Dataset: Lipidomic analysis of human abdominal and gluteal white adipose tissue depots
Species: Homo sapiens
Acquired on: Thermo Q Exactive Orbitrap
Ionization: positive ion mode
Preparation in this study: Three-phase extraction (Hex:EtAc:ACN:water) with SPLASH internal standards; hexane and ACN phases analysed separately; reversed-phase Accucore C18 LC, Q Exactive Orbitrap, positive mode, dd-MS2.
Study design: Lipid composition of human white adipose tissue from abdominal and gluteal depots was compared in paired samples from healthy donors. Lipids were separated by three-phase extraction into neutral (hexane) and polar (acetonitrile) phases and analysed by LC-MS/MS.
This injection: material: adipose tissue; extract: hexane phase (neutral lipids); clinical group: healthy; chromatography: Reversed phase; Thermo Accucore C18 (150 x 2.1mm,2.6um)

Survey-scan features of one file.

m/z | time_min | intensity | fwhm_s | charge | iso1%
281.843 | 27.30 | 9.5e4 | 24 | - | -
767.661 | 27.30 | 8.6e4 | 144 | - | -
327.079 | 27.35 | 1.6e6 | 506 | - | -
1073.023 | 27.35 | 6.7e5 | 13 | 1 | 80
273.185 | 27.35 | 2.8e5 | 516 | - | -
825.696 | 27.35 | 2.6e5 | 381 | - | -
1077.979 | 27.35 | 1.9e5 | 11 | - | -
801.696 | 27.35 | 1.3e5 | 200 | - | -
282.280 | 27.35 | 9.5e4 | 105 | - | -
259.191 | 27.39 | 1.7e5 | 524 | - | -
314.278 | 27.39 | 1.1e5 | 415 | - | -
377.327 | 27.39 | 1.1e5 | 379 | - | -
497.832 | 27.39 | 7.5e4 | 19 | - | -
411.173 | 27.44 | 1.8e5 | 463 | - | -
1153.123 | 27.44 | 1.5e5 | 21 | 1 | 82
252.051 | 27.48 | 1.2e5 | 382 | - | -
478.179 | 27.48 | 8.8e4 | 64 | - | -
836.735 | 27.48 | 8.3e4 | 59 | - | -
826.778 | 27.48 | 8.0e4 | 27 | - | -
342.228 | 27.48 | 7.3e4 | 21 | - | -
1047.007 | 27.52 | 6.2e5 | 13 | 1 | 73
1051.963 | 27.52 | 2.3e5 | 13 | - | -
523.474 | 27.52 | 1.2e5 | 297 | - | -
284.295 | 27.57 | 4.3e5 | 522 | - | -
557.446 | 27.57 | 8.6e4 | 29 | - | -
712.610 | 27.57 | 7.7e4 | 24 | - | -
328.082 | 27.61 | 3.2e5 | 495 | - | -
372.320 | 27.61 | 2.7e5 | 500 | - | -
252.998 | 27.61 | 2.2e5 | 492 | - | -
328.012 | 27.61 | 1.7e5 | 466 | - | -
450.359 | 27.61 | 1.1e5 | 64 | - | -
334.837 | 27.61 | 8.9e4 | 21 | - | -
289.179 | 27.61 | 7.9e4 | 27 | - | -
313.098 | 27.70 | 1.9e5 | 487 | - | -
392.796 | 27.70 | 8.2e4 | 53 | - | -
281.843 | 27.75 | 8.0e4 | 21 | - | -
251.001 | 27.79 | 3.0e5 | 519 | - | -
686.203 | 27.79 | 1.8e5 | 436 | - | -
268.199 | 27.79 | 1.4e5 | 452 | - | -
255.160 | 27.79 | 1.2e5 | 420 | - | -
655.337 | 27.79 | 1.1e5 | 344 | - | -
371.102 | 27.79 | 9.3e4 | 91 | - | -
476.330 | 27.79 | 8.8e4 | 35 | - | -
1101.055 | 27.83 | 2.0e5 | 11 | - | -
1020.992 | 27.83 | 1.1e5 | 13 | - | -
919.815 | 27.83 | 9.3e4 | 38 | - | -
332.841 | 27.83 | 8.7e4 | 142 | - | -
927.821 | 27.83 | 8.0e4 | 35 | - | -
932.794 | 27.83 | 8.0e4 | 38 | - | -
266.850 | 27.83 | 7.9e4 | 30 | - | -
686.441 | 27.83 | 7.7e4 | 32 | - | -
359.860 | 27.88 | 1.3e5 | 300 | - | -
257.100 | 27.88 | 1.1e5 | 363 | - | -
651.337 | 27.88 | 9.5e4 | 56 | - | -
696.579 | 27.88 | 9.3e4 | 285 | - | -
453.399 | 27.88 | 8.7e4 | 51 | - | -
252.204 | 27.88 | 8.1e4 | 21 | - | -
684.491 | 27.88 | 7.7e4 | 13 | - | -
470.334 | 27.88 | 7.3e4 | 27 | - | -
288.956 | 27.93 | 1.2e5 | 338 | - | -
924.753 | 27.93 | 9.5e4 | 40 | - | -
272.223 | 27.93 | 8.8e4 | 56 | - | -
446.349 | 27.93 | 7.7e4 | 19 | - | -
351.253 | 27.97 | 1.0e5 | 134 | - | -
264.853 | 27.97 | 8.3e4 | 59 | - | -
566.572 | 27.97 | 8.1e4 | 27 | - | -
624.238 | 28.01 | 4.0e5 | 516 | - | -
1075.039 | 28.01 | 1.7e5 | 11 | 1 | 90
276.879 | 28.01 | 8.4e4 | 38 | - | -
773.276 | 28.01 | 7.9e4 | 38 | - | -
400.828 | 28.06 | 1.9e5 | 401 | - | -
468.816 | 28.06 | 1.6e5 | 374 | - | -
284.962 | 28.11 | 3.2e5 | 412 | - | -
330.009 | 28.11 | 1.8e5 | 461 | - | -
550.219 | 28.11 | 9.5e4 | 105 | - | -
672.779 | 28.11 | 9.1e4 | 19 | - | -
334.838 | 28.11 | 8.2e4 | 13 | - | -
592.542 | 28.19 | 1.1e5 | 380 | - | -
475.311 | 28.19 | 9.8e4 | 145 | - | -
420.333 | 28.19 | 8.0e4 | 40 | - | -
319.225 | 28.19 | 7.6e4 | 38 | - | -
832.242 | 28.19 | 7.6e4 | 27 | - | -
275.259 | 28.24 | 2.0e5 | 490 | - | -
614.567 | 28.24 | 8.3e4 | 59 | - | -
365.278 | 28.24 | 7.4e4 | 16 | - | -
312.226 | 28.33 | 9.9e4 | 80 | - | -
263.165 | 28.33 | 8.8e4 | 114 | - | -
324.218 | 28.33 | 7.8e4 | 51 | - | -
287.222 | 28.37 | 1.3e5 | 431 | - | -
712.610 | 28.37 | 7.9e4 | 35 | - | -
271.190 | 28.37 | 7.8e4 | 54 | - | -
483.410 | 28.42 | 1.7e5 | 516 | - | -
655.572 | 28.47 | 8.8e4 | 22 | - | -
304.249 | 28.51 | 8.4e4 | 24 | - | -
334.838 | 28.51 | 8.2e4 | 19 | - | -
342.228 | 28.51 | 8.2e4 | 56 | - | -
294.215 | 28.51 | 7.8e4 | 43 | - | -
341.094 | 28.51 | 7.7e4 | 48 | - | -
416.355 | 28.55 | 7.8e4 | 13 | - | -
933.795 | 28.60 | 9.4e4 | 61 | - | -
531.410 | 28.64 | 9.6e4 | 117 | - | -
371.327 | 28.64 | 7.7e4 | 32 | - | -
719.856 | 28.69 | 7.5e4 | 24 | - | -
336.239 | 28.69 | 7.2e4 | 21 | - | -
286.959 | 28.73 | 3.1e5 | 401 | - | -
427.847 | 28.73 | 1.7e5 | 423 | - | -
701.256 | 28.73 | 7.7e4 | 48 | - | -
476.330 | 28.73 | 6.9e4 | 13 | - | -
478.179 | 28.78 | 1.1e5 | 19 | - | -
615.487 | 28.78 | 9.3e4 | 127 | - | -
773.277 | 28.78 | 8.6e4 | 19 | - | -
252.204 | 28.78 | 8.1e4 | 51 | - | -
257.137 | 28.82 | 7.7e4 | 85 | - | -
654.333 | 28.86 | 2.7e5 | 519 | - | -
642.533 | 28.86 | 1.0e5 | 269 | - | -
265.217 | 28.91 | 2.0e5 | 500 | - | -
918.811 | 28.91 | 1.9e5 | 458 | 1 | 45
256.264 | 28.91 | 1.9e5 | 484 | - | -
604.791 | 28.91 | 1.4e5 | 333 | - | -
333.301 | 28.91 | 1.0e5 | 371 | - | -
793.713 | 28.91 | 9.0e4 | 27 | - | -
299.222 | 28.91 | 8.5e4 | 48 | - | -
924.752 | 28.91 | 8.5e4 | 24 | - | -
835.765 | 28.91 | 8.0e4 | 29 | - | -
742.763 | 28.91 | 7.9e4 | 27 | - | -
425.366 | 28.95 | 1.3e5 | 412 | - | -
896.720 | 28.95 | 9.6e4 | 152 | - | -
282.280 | 28.95 | 8.3e4 | 16 | - | -
541.452 | 28.95 | 8.1e4 | 67 | - | -
363.254 | 29.00 | 1.6e5 | 425 | - | -
273.262 | 29.00 | 1.3e5 | 455 | - | -
299.148 | 29.00 | 8.3e4 | 53 | - | -
536.804 | 29.04 | 1.5e5 | 368 | - | -
655.572 | 29.04 | 1.0e5 | 45 | - | -
497.832 | 29.04 | 9.5e4 | 88 | - | -
450.359 | 29.04 | 8.2e4 | 21 | - | -
464.359 | 29.04 | 8.1e4 | 21 | - | -
522.386 | 29.04 | 7.7e4 | 24 | - | -
869.699 | 29.09 | 1.0e5 | 160 | - | -
557.446 | 29.13 | 8.5e4 | 102 | - | -
470.813 | 29.18 | 1.6e5 | 360 | - | -
335.257 | 29.26 | 8.1e4 | 21 | - | -
808.748 | 29.26 | 7.9e4 | 32 | - | -
429.844 | 29.31 | 1.2e5 | 377 | - | -
390.323 | 29.31 | 8.4e4 | 16 | - | -
294.215 | 29.31 | 7.8e4 | 32 | - | -
342.228 | 29.31 | 7.4e4 | 21 | - | -
285.299 | 29.35 | 9.2e4 | 213 | - | -
836.736 | 29.35 | 7.6e4 | 21 | - | -
416.355 | 29.40 | 8.6e4 | 45 | - | -
606.788 | 29.44 | 1.4e5 | 317 | - | -
866.777 | 29.44 | 8.1e4 | 27 | - | -
453.399 | 29.49 | 8.2e4 | 48 | - | -
315.254 | 29.53 | 1.4e5 | 431 | - | -
446.889 | 29.57 | 7.5e4 | 32 | - | -
420.333 | 29.62 | 9.7e4 | 61 | - | -
267.196 | 29.66 | 7.6e5 | 532 | - | -
792.673 | 29.66 | 9.5e4 | 168 | - | -
736.611 | 29.66 | 8.9e4 | 117 | - | -
286.908 | 29.71 | 8.4e4 | 53 | - | -
489.877 | 29.71 | 7.7e4 | 21 | - | -
767.660 | 29.75 | 8.6e4 | 66 | - | -
932.795 | 29.75 | 8.3e4 | 43 | - | -
495.835 | 29.79 | 1.5e5 | 399 | - | -
464.359 | 29.79 | 7.2e4 | 27 | - | -
513.420 | 29.84 | 1.2e5 | 417 | - | -
260.950 | 29.84 | 9.3e4 | 122 | - | -
740.640 | 29.84 | 8.2e4 | 74 | - | -
267.173 | 29.88 | 1.9e5 | 506 | - | -
274.882 | 29.88 | 1.2e5 | 366 | - | -
276.879 | 29.88 | 8.5e4 | 27 | - | -
556.944 | 29.88 | 7.5e4 | 45 | - | -
604.539 | 29.93 | 7.7e4 | 26 | - | -
310.239 | 29.93 | 7.2e4 | 29 | - | -
836.734 | 30.02 | 8.8e4 | 24 | - | -
283.227 | 30.06 | 1.3e5 | 425 | - | -
453.399 | 30.06 | 8.6e4 | 64 | - | -
304.249 | 30.06 | 8.3e4 | 21 | - | -
648.464 | 30.06 | 8.1e4 | 29 | - | -
726.625 | 30.10 | 8.7e4 | 184 | - | -
294.215 | 30.10 | 8.5e4 | 71 | - | -
402.825 | 30.15 | 1.9e5 | 355 | - | -
253.180 | 30.15 | 1.3e5 | 431 | - | -
371.102 | 30.15 | 8.3e4 | 34 | - | -
470.334 | 30.15 | 8.1e4 | 29 | - | -
344.244 | 30.15 | 7.6e4 | 19 | - | -
468.391 | 30.19 | 4.2e5 | 582 | - | -
369.889 | 30.19 | 2.1e5 | 468 | - | -
672.779 | 30.19 | 1.2e5 | 250 | - | -
699.798 | 30.19 | 1.1e5 | 239 | - | -
251.164 | 30.19 | 1.0e5 | 333 | - | -
655.572 | 30.19 | 9.9e4 | 16 | - | -
742.763 | 30.19 | 9.9e4 | 194 | - | -
563.823 | 30.24 | 1.3e5 | 401 | - | -
808.748 | 30.24 | 8.6e4 | 64 | - | -
935.806 | 30.24 | 8.1e4 | 24 | - | -
480.842 | 30.28 | 3.3e5 | 338 | - | -
342.869 | 30.28 | 3.0e5 | 423 | - | -
685.205 | 30.28 | 2.4e5 | 572 | - | -
354.285 | 30.28 | 2.3e5 | 572 | - | -
